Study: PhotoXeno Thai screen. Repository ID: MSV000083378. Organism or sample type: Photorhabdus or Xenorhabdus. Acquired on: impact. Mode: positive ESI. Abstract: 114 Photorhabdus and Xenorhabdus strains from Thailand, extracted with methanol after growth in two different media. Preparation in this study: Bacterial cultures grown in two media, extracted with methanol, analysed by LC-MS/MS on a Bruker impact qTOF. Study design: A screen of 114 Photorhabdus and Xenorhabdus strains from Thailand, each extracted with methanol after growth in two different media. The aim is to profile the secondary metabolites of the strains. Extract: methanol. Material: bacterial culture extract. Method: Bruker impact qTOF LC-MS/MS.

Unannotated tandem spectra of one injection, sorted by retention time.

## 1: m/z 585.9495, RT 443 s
ProductMz    abundance
=========================
102.066      49
124.080      43
133.085      100
144.076      24
146.093      35
155.098      25
166.090      18
168.106      14
177.112      63
188.103      14
199.125      18
221.139      23
243.151      16
265.164      16

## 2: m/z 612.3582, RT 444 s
ProductMz    abundance
=========================
102.066      43
124.080      59
133.085      100
144.076      15
146.093      38
155.098      35
166.090      20
168.107      17
177.112      70
190.119      14
199.125      23
221.138      36
243.152      18
265.164      17

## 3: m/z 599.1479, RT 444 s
ProductMz    abundance
=========================
102.066      44
124.080      49
133.085      100
144.076      17
146.093      38
155.098      36
166.090      22
168.107      19
177.112      63
188.103      15
199.125      19
210.116      13
221.139      30
243.152      14

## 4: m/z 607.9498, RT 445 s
ProductMz    abundance
=========================
102.066      44
124.080      47
133.085      100
144.077      12
146.093      34
155.098      34
166.090      15
168.107      14
177.112      71
188.104      14
199.126      19
221.138      30
243.151      14
265.166      10

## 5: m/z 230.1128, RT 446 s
ProductMz    abundance
=========================
115.053      6
128.061      8
129.069      24
141.069      14
156.080      26
170.097      8
184.076      30
184.112      34
185.079      4
185.115      4
212.107      100
213.111      15

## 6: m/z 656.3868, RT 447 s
ProductMz    abundance
=========================
102.066      37
124.080      44
133.085      100
144.076      15
146.093      32
155.099      27
166.090      15
168.107      19
177.112      64
188.103      12
199.125      20
221.139      29
243.151      16
265.164      18

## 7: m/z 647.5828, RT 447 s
ProductMz    abundance
=========================
102.066      35
124.080      55
133.085      100
144.076      16
146.093      34
155.098      32
166.090      18
168.107      21
177.112      66
188.103      12
199.125      23
221.138      37
243.152      17
265.164      14

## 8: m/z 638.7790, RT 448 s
ProductMz    abundance
=========================
102.066      42
124.080      51
133.085      100
144.076      15
146.093      30
155.098      26
166.090      22
168.107      18
177.112      73
188.103      17
199.125      23
221.138      35
265.165      14
367.136      17

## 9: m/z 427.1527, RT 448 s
ProductMz    abundance
=========================
120.079      7
155.070      100
156.073      17
164.071      6
173.082      12
237.138      6
241.108      7
259.118      14
311.140      7
345.153      5

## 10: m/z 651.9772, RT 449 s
ProductMz    abundance
=========================
102.066      42
124.080      45
133.085      100
144.076      11
146.093      31
155.099      29
166.090      15
168.107      20
177.112      66
188.103      13
199.125      21
221.138      30
243.151      15
265.164      18

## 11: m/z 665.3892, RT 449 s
ProductMz    abundance
=========================
102.066      33
117.090      12
124.080      41
133.085      100
146.093      34
155.098      25
166.090      15
168.107      18
177.112      64
199.125      25
221.138      32
243.151      12
265.164      15
320.092      27

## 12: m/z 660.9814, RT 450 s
ProductMz    abundance
=========================
102.066      39
124.080      47
133.085      100
146.093      35
155.099      27
166.090      13
168.107      19
177.112      62
190.120      13
199.125      22
221.139      32
243.150      16
320.092      33
367.136      17

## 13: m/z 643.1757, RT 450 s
ProductMz    abundance
=========================
102.066      37
117.091      8
124.080      47
133.085      100
146.093      36
155.098      26
166.090      11
168.107      10
177.112      75
199.125      20
212.133      10
221.137      24
243.151      17
265.166      13

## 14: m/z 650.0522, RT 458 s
ProductMz    abundance
=========================
102.066      42
124.080      49
133.085      100
144.076      15
146.093      37
155.098      28
166.090      13
168.107      22
177.112      62
188.102      12
199.125      21
221.139      30
243.150      15
265.164      12

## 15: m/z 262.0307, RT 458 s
ProductMz    abundance
=========================
103.053      20
118.064      8
120.080      100
121.009      6
121.083      7
124.990      5
128.049      7
130.063      5
133.010      14
137.017      7
180.103      9
191.087      6
192.092      14
203.084      6

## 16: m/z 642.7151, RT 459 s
ProductMz    abundance
=========================
102.066      44
124.080      46
133.085      100
144.076      16
146.093      40
155.099      28
168.107      25
177.112      61
188.103      14
190.119      16
199.125      20
221.138      35
243.151      12
265.164      16

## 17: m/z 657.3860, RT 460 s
ProductMz    abundance
=========================
102.066      46
124.080      61
133.085      100
144.077      15
146.093      41
155.098      24
166.089      21
168.107      24
177.112      70
188.103      13
190.120      13
199.125      21
221.138      29
265.165      13

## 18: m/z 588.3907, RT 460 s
ProductMz    abundance
=========================
102.066      79
111.072      6
117.090      11
124.080      57
133.085      100
134.089      8
144.076      16
146.093      37
155.099      17
166.090      14
168.107      12
177.112      38
188.104      11
221.138      10

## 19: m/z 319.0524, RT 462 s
ProductMz    abundance
=========================
172.021      9
203.085      4
221.072      6
228.081      4
240.035      89
241.039      13
253.043      100
254.047      19
301.047      76
302.049      11
303.044      6

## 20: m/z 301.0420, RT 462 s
ProductMz    abundance
=========================
107.047      16
116.049      16
134.956      30
135.026      46
154.064      17
172.022      27
182.094      21
194.096      23
199.090      16
227.117      63
240.035      86
253.043      100
254.045      21
274.134      21

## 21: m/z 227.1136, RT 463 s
ProductMz    abundance
=========================
115.053      15
127.053      34
129.069      17
143.072      16
144.080      14
154.064      52
155.062      21
167.072      12
171.091      29
181.096      18
182.096      100
183.100      15
199.086      18
227.117      52

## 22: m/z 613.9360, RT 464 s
ProductMz    abundance
=========================
102.066      66
117.090      7
124.080      56
133.085      100
134.088      6
144.076      13
146.093      25
155.098      13
166.089      11
168.107      10
177.112      31
188.103      6
210.115      5
221.138      8

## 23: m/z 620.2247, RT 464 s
ProductMz    abundance
=========================
102.066      67
117.090      6
124.080      51
133.085      100
134.089      5
144.076      18
146.093      26
155.099      15
166.090      11
168.107      9
177.112      38
188.103      8
199.125      5
221.138      8

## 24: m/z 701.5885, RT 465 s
ProductMz    abundance
=========================
102.066      53
117.091      11
124.080      54
133.085      100
134.088      11
144.076      41
146.092      33
155.099      14
166.090      21
168.108      11
177.112      47
188.102      18
210.118      8
221.138      16

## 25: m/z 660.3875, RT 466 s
ProductMz    abundance
=========================
102.066      73
117.090      16
124.080      63
133.085      100
134.088      7
144.076      18
146.093      34
155.099      13
166.090      17
168.107      12
177.112      43
188.103      13
210.117      6
221.139      12

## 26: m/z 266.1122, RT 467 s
ProductMz    abundance
=========================
97.968       20
104.048      24
115.052      36
120.079      72
146.117      100
174.078      50
191.085      24
192.094      19
202.077      35
203.083      37
204.138      42
220.111      69
221.114      21
248.105      19

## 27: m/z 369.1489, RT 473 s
ProductMz    abundance
=========================
136.973      4
185.163      7
195.063      60
196.065      6
197.078      15
226.217      6
281.100      71
282.104      7
283.115      41
284.122      5
304.077      7
366.150      4
367.136      100
369.152      69

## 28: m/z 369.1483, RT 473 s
ProductMz    abundance
=========================
109.025      8
143.117      6
144.045      8
195.063      64
196.067      5
197.079      17
226.218      6
258.125      6
281.099      88
282.103      11
283.116      48
284.118      10
367.136      100
369.152      81

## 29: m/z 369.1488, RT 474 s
ProductMz    abundance
=========================
105.034      4
120.996      5
144.044      9
195.062      50
196.068      11
197.077      21
199.011      5
281.100      66
282.102      10
283.115      56
284.117      5
322.144      5
367.136      100
369.152      82

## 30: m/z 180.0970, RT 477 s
ProductMz    abundance
=========================
101.001      7
103.053      63
104.056      8
105.042      6
118.063      4
120.080      100
121.063      10
121.084      13
